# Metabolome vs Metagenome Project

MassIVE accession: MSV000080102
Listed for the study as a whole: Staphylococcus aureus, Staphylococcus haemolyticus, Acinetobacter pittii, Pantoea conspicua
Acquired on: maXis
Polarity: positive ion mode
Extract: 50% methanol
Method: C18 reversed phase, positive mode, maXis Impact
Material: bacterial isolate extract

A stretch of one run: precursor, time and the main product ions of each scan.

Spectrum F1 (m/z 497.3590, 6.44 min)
(57.8986 12)
(116.0612 12)
(176.1278 14)
(235.0610 13)
(312.0390 13)
(322.8984 14)
(415.6978 13)
(458.8122 15)
(461.3236 18)
(497.3585 100)

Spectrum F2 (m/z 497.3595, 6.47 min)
(108.0925 18)
(157.0311 19)
(261.1349 18)
(268.1391 21)
(290.9961 18)
(351.0792 19)
(354.8326 19)
(495.2678 52)
(495.3464 23)
(497.3573 100)

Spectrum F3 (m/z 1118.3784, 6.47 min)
(277.1461 10)
(497.3583 30)
(498.3617 14)
(498.4367 13)
(615.9897 11)
(644.0083 100)
(645.0074 20)
(646.0189 14)
(748.5261 11)
(893.6276 12)

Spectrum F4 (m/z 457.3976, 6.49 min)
(116.0675 24)
(136.0618 39)
(151.0736 19)
(158.0812 24)
(163.0746 20)
(179.1076 21)
(205.0852 49)
(207.1014 100)
(261.1252 46)
(457.4007 64)

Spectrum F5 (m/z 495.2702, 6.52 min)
(109.0931 4)
(136.0600 4)
(307.1124 4)
(318.8709 4)
(348.8628 4)
(359.8719 4)
(413.8598 4)
(419.8057 4)
(493.2587 4)
(495.2701 100)

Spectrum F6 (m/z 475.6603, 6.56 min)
(136.0622 100)
(136.9299 14)
(172.9547 12)
(239.0018 12)
(257.0107 28)
(318.9667 12)
(336.9714 13)
(379.0411 25)
(397.0468 18)
(405.1592 20)

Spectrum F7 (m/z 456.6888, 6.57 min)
(136.0614 89)
(151.0739 21)
(159.0589 36)
(163.0753 26)
(179.1066 21)
(184.0949 18)
(207.1021 54)
(243.1152 23)
(261.1255 100)
(262.1263 19)

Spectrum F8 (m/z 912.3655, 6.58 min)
(136.0603 20)
(159.0601 10)
(250.0932 8)
(261.1272 10)
(348.0694 43)
(383.2707 15)
(483.3175 6)
(485.3396 100)
(486.3439 41)
(912.3638 13)

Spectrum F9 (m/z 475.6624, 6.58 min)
(136.0608 100)
(220.9858 11)
(238.9984 22)
(239.1666 10)
(261.1468 13)
(294.9772 9)
(336.9796 16)
(379.0388 16)
(397.0484 17)
(406.1617 9)

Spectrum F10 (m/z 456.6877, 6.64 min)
(95.0828 17)
(131.0015 10)
(132.0461 13)
(136.0616 60)
(159.0595 28)
(179.1076 9)
(207.1008 11)
(261.1256 100)
(262.1320 14)
(263.1246 10)

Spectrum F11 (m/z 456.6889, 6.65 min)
(132.0459 20)
(136.0611 58)
(142.0881 13)
(156.9660 29)
(159.0599 22)
(175.0526 16)
(184.0945 21)
(261.1272 100)
(262.1275 16)
(398.3280 15)

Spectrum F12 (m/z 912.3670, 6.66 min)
(99.0512 5)
(136.0611 22)
(159.0578 7)
(261.1246 7)
(348.0722 31)
(383.2747 14)
(485.3387 100)
(486.3458 30)
(487.3386 12)
(912.3794 8)

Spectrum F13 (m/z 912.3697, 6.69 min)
(136.0618 25)
(159.0596 9)
(261.1248 13)
(348.0682 69)
(349.0718 11)
(383.2687 11)
(485.3402 100)
(486.3416 29)
(488.3443 9)
(912.3660 11)

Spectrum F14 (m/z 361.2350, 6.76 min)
(81.0664 11)
(90.9753 11)
(108.0160 10)
(116.0355 10)
(130.0591 10)
(134.0484 16)
(232.9597 12)
(276.0022 12)
(359.2050 15)
(361.2316 100)

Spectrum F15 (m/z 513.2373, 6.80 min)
(84.9568 11)
(156.9631 14)
(166.1299 14)
(263.0455 22)
(325.2210 11)
(358.2034 11)
(396.8628 11)
(423.1849 11)
(455.2137 39)
(513.2374 100)

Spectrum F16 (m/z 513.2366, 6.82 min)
(117.0916 24)
(241.0946 24)
(263.0467 34)
(281.0585 41)
(321.2576 27)
(356.2198 26)
(423.1894 29)
(449.8805 27)
(455.2163 32)
(513.2402 100)

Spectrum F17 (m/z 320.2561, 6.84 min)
(83.0492 10)
(109.1036 8)
(124.0388 8)
(145.1003 8)
(150.1263 9)
(176.0014 9)
(207.2646 8)
(213.1122 8)
(276.8950 8)
(320.2542 100)

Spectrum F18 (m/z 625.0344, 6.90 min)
(393.9717 6)
(413.9775 5)
(475.9918 10)
(477.9907 10)
(540.0073 16)
(541.0069 6)
(558.0120 6)
(622.0279 100)
(623.0321 42)
(625.0318 20)

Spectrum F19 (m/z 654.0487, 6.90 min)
(102.0678 10)
(133.0854 13)
(144.0731 14)
(177.1100 9)
(320.2568 10)
(451.2270 8)
(522.3000 8)
(624.7037 9)
(652.0350 9)
(654.0469 100)

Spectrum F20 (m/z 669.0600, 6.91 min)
(133.0841 16)
(291.2359 17)
(343.2284 16)
(407.2036 17)
(408.4905 15)
(451.2266 16)
(617.8690 30)
(624.6876 26)
(625.0322 18)
(669.0570 100)

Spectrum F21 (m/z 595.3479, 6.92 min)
(89.0602 12)
(144.0770 17)
(199.0952 10)
(221.1406 8)
(247.2099 12)
(566.3262 10)
(566.6626 10)
(593.3419 10)
(593.6733 14)
(595.3455 100)

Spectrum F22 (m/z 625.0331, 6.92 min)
(393.9678 4)
(407.1968 5)
(413.9785 4)
(455.9844 4)
(477.9887 8)
(540.0049 17)
(558.0138 6)
(622.0281 100)
(623.0303 33)
(625.0310 36)

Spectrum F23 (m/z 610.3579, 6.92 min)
(133.0865 9)
(177.1116 7)
(407.2007 9)
(565.9996 7)
(566.3231 8)
(566.6719 8)
(608.0161 10)
(608.3427 16)
(608.6785 9)
(610.3562 100)

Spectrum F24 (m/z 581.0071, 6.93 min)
(121.0635 7)
(133.0857 11)
(166.0887 7)
(247.2058 6)
(350.2079 6)
(407.2039 7)
(451.2294 8)
(579.0004 14)
(579.3273 16)
(581.0071 100)

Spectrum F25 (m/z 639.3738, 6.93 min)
(102.0672 8)
(133.0858 7)
(203.1097 8)
(451.2444 10)
(595.3285 7)
(595.6729 8)
(610.9885 7)
(637.3690 11)
(637.6996 8)
(639.3750 100)

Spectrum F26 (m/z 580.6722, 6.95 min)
(89.0582 12)
(102.0669 10)
(133.0873 12)
(451.2309 12)
(463.2142 12)
(537.2498 16)
(537.3124 12)
(578.6656 16)
(578.9958 15)
(580.6685 100)

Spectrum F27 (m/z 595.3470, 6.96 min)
(123.1148 7)
(124.0805 9)
(257.1379 7)
(375.2018 8)
(477.2622 9)
(551.3124 9)
(552.3179 7)
(559.8016 8)
(593.6702 7)
(595.3464 100)

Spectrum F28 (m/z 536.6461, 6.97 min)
(131.0699 12)
(149.0931 17)
(233.1964 14)
(277.0983 11)
(287.1442 12)
(407.2062 11)
(477.2625 19)
(479.2654 11)
(534.9766 12)
(536.6445 100)

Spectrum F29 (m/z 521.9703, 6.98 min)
(93.0697 19)
(176.9921 28)
(195.0008 25)
(251.0827 20)
(327.2880 22)
(363.1770 20)
(407.2050 23)
(519.9647 18)
(520.2984 24)
(521.9696 100)

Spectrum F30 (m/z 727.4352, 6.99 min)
(133.0843 5)
(166.0905 2)
(177.1156 2)
(247.2044 3)
(301.1393 1)
(447.2819 2)
(451.2285 2)
(661.3944 1)
(661.8874 2)
(727.4347 100)

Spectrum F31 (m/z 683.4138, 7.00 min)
(102.0681 1)
(121.0637 1)
(133.0862 3)
(177.1117 2)
(247.2061 2)
(291.2332 2)
(617.3731 2)
(617.8644 1)
(680.4094 2)
(683.4122 100)

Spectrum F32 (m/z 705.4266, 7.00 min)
(144.0769 3)
(177.1135 2)
(247.2057 3)
(407.2113 2)
(451.2342 3)
(495.2563 2)
(639.8830 2)
(647.3668 2)
(702.9288 2)
(705.4254 100)

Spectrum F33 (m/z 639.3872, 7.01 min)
(102.0695 2)
(121.0699 3)
(133.0875 5)
(247.2051 4)
(287.1512 2)
(291.2267 2)
(301.1411 3)
(596.3409 2)
(636.3813 2)
(639.3862 100)

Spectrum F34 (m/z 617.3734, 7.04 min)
(102.0670 3)
(135.0841 3)
(147.0821 3)
(247.2061 3)
(301.1408 3)
(337.1084 7)
(340.2951 3)
(540.0095 6)
(614.3618 3)
(617.3728 100)

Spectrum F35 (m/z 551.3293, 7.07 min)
(133.0872 5)
(147.0783 4)
(200.1038 3)
(209.1243 3)
(301.1436 13)
(375.7116 3)
(485.7990 6)
(548.2457 3)
(548.3352 3)
(551.3296 100)

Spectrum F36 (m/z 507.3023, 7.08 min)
(214.0852 4)
(243.1173 9)
(271.1477 6)
(287.1483 4)
(301.1284 4)
(375.2016 4)
(495.2503 4)
(504.2923 7)
(504.7919 4)
(507.3025 100)

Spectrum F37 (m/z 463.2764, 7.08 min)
(83.0019 6)
(136.0604 11)
(240.1136 6)
(243.1205 8)
(246.1061 8)
(259.1149 6)
(287.1437 11)
(460.7639 15)
(461.2832 7)
(463.2777 100)

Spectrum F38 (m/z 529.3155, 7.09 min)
(199.0962 11)
(250.1790 10)
(265.0460 7)
(301.1389 21)
(317.1514 7)
(397.2228 7)
(468.2405 7)
(486.2637 11)
(526.8027 7)
(529.3181 100)

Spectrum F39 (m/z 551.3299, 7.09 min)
(121.0625 14)
(138.0355 8)
(147.0245 8)
(301.1388 19)
(302.1385 9)
(438.2053 8)
(493.7705 13)
(548.3167 11)
(548.8292 8)
(551.3370 100)

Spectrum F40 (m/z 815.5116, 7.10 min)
(86.0928 1)
(129.1040 1)
(247.2165 2)
(248.2177 1)
(467.3463 1)
(725.7877 1)
(752.8232 1)
(804.7192 1)
(812.6052 1)
(815.5109 100)

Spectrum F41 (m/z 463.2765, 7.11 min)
(102.0652 52)
(137.0656 51)
(174.8794 51)
(185.0757 66)
(214.1172 59)
(216.0969 54)
(261.1256 100)
(289.1440 58)
(460.7662 70)
(461.2698 74)

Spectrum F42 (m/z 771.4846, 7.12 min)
(86.0947 1)
(144.0818 1)
(151.1020 1)
(263.2755 1)
(294.1856 1)
(404.6664 1)
(479.2609 1)
(603.3016 1)
(735.8586 1)
(771.4857 100)

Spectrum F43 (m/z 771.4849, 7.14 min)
(350.3459 2)
(453.2343 1)
(467.6603 1)
(473.1489 2)
(473.2297 1)
(494.3400 2)
(533.2608 1)
(639.1812 1)
(720.9120 1)
(771.4863 100)

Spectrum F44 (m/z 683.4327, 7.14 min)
(86.0947 1)
(152.0528 1)
(199.0941 1)
(345.2394 2)
(385.1778 2)
(597.3265 1)
(619.3546 1)
(659.0395 1)
(681.5957 1)
(683.4335 100)

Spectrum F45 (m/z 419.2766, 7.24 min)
(149.0317 14)
(165.0580 11)
(166.0558 15)
(308.2973 11)
(309.3117 10)
(321.2044 17)
(340.2274 12)
(354.3027 22)
(355.3008 18)
(419.2768 100)

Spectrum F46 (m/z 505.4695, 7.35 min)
(127.9478 3)
(175.1476 3)
(184.0827 3)
(241.0417 3)
(261.1283 4)
(264.2292 100)
(265.2312 18)
(266.1169 3)
(266.2386 3)
(462.2776 3)

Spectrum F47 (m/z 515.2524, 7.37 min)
(153.1124 2)
(155.0073 2)
(242.2523 2)
(275.2035 2)
(277.2155 2)
(291.1886 2)
(331.2249 13)
(332.2263 4)
(341.3085 2)
(515.2521 100)

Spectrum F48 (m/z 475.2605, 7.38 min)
(169.0424 7)
(175.1467 4)
(189.0892 8)
(190.0986 10)
(197.0693 4)
(225.0676 100)
(226.0714 21)
(227.0649 39)
(473.3455 26)
(475.2576 4)

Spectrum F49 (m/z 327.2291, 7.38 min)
(158.1041 19)
(159.1156 22)
(165.1229 16)
(213.0800 18)
(238.1113 17)
(239.1228 17)
(289.1745 23)
(292.1230 16)
(313.7444 18)
(327.2263 100)

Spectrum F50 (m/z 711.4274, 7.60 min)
(179.1456 11)
(235.1373 11)
(246.9230 10)
(331.2192 17)
(340.1552 10)
(343.2180 10)
(351.0719 10)
(622.0460 10)
(708.4553 9)
(711.4265 100)

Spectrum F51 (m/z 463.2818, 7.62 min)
(167.9901 12)
(179.0341 12)
(191.0992 12)
(274.9893 12)
(301.2102 11)
(331.2227 34)
(345.9765 14)
(346.2501 12)
(346.9570 12)
(463.2822 100)

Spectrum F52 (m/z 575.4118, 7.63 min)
(111.0788 10)
(148.8308 9)
(174.0472 9)
(254.8957 10)
(277.1660 10)
(326.2112 11)
(331.2319 9)
(532.2147 10)
(547.2006 10)
(575.4117 100)

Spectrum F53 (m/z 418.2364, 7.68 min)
(106.0683 9)
(149.0249 9)
(161.0574 9)
(164.1169 9)
(171.0806 9)
(204.1113 9)
(290.9284 9)
(325.0669 10)
(371.2400 12)
(418.2353 100)

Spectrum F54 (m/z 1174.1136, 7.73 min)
(228.1356 47)
(274.0878 36)
(357.1223 45)
(375.1334 90)
(431.2612 56)
(470.2032 100)
(488.2165 88)
(489.2229 45)
(635.2877 54)
(862.4064 68)

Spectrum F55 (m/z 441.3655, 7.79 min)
(112.0745 70)
(183.1213 45)
(184.0964 41)
(199.1068 40)
(201.8596 41)
(218.8733 40)
(225.1645 43)
(229.1494 42)
(386.2608 100)
(405.8311 43)

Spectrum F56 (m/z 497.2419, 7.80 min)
(87.0455 4)
(136.0622 7)
(200.9907 5)
(328.2971 5)
(362.8386 4)
(453.2696 5)
(453.3275 4)
(455.2656 6)
(481.2174 5)
(497.2425 100)

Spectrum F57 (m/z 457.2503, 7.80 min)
(169.0410 10)
(171.0401 7)
(175.0794 9)
(190.1005 20)
(225.0682 100)
(226.0710 21)
(227.0652 30)
(233.1893 7)
(345.2485 7)
(454.2629 10)

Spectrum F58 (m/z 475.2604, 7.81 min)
(169.0413 5)
(171.0374 6)
(175.0791 3)
(190.0973 11)
(225.0681 100)
(226.0724 16)
(227.0652 27)
(228.0665 6)
(473.3201 3)
(473.3331 3)

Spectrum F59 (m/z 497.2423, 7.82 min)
(127.0479 8)
(164.9202 9)
(169.0560 8)
(196.0249 11)
(280.9119 8)
(288.1480 8)
(313.2128 11)
(376.3017 8)
(479.2397 9)
(497.2435 100)

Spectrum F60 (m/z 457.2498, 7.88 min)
(126.0895 11)
(135.1153 16)
(190.0989 40)
(199.0712 13)
(225.0662 100)
(225.2151 12)
(226.0726 17)
(227.0631 32)
(233.1943 12)
(301.1462 10)
